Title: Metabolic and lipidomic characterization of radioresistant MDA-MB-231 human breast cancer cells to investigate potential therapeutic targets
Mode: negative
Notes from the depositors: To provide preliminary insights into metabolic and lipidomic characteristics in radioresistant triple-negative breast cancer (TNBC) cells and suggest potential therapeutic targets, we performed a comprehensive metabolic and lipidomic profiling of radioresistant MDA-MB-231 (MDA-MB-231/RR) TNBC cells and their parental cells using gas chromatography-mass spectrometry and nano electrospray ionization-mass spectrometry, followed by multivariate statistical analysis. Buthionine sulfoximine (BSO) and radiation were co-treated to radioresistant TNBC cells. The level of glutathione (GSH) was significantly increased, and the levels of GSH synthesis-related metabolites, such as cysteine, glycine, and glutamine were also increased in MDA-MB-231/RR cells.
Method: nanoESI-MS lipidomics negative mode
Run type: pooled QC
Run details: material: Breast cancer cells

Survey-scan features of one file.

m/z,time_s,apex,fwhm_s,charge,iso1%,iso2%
508.2,61,2.1e3,3,-,-,-
1086.8,61,2.0e3,2,-,-,-
648.4,61,1.9e3,4,-,-,-
644.2,61,1.8e3,2,-,-,-
654.5,61,1.8e3,2,-,-,-
1093.7,61,1.7e3,2,-,-,-
1053.2,61,1.7e3,3,-,-,-
831.6,61,3.8e3,8,1,66,-
591.3,61,3.4e3,2,-,-,-
551.1,61,3.1e3,1,-,-,-
774.6,61,2.7e3,2,1,79,-
590.8,61,2.3e3,2,-,-,-
756.1,61,2.1e3,3,-,-,-
507.1,61,2.0e3,1,-,-,-
523.3,61,1.7e3,1,-,-,-
840.4,61,1.6e3,1,-,-,-
748.5,61,4.7e3,1,-,-,-
863.7,61,4.5e3,2,1,49,-
789.9,61,4.2e3,2,-,-,-
509.3,61,3.9e3,2,-,-,-
834.5,61,3.9e3,2,-,-,-
613.4,61,3.8e3,1,-,-,-
614.3,61,3.6e3,1,-,-,-
834.9,61,3.5e3,3,1,67,-
1066.3,61,3.3e3,2,-,-,-
831.5,61,3.2e3,2,1,79,-
1062.7,61,3.1e3,2,-,-,-
569.3,61,3.1e3,1,-,-,-
834.2,61,2.8e3,2,-,-,-
580.0,61,2.6e3,1,-,-,-
635.0,61,2.5e3,5,-,-,-
1039.7,61,2.5e3,2,-,-,-
636.2,61,2.5e3,1,1,66,-
1038.3,61,2.5e3,2,1,86,-
597.9,61,2.5e3,1,-,-,-
776.7,61,2.3e3,1,-,-,-
1061.5,61,2.3e3,1,1,80,-
1059.3,61,2.3e3,2,1,71,-
782.2,61,2.2e3,3,-,-,-
1034.3,61,2.2e3,1,-,-,-
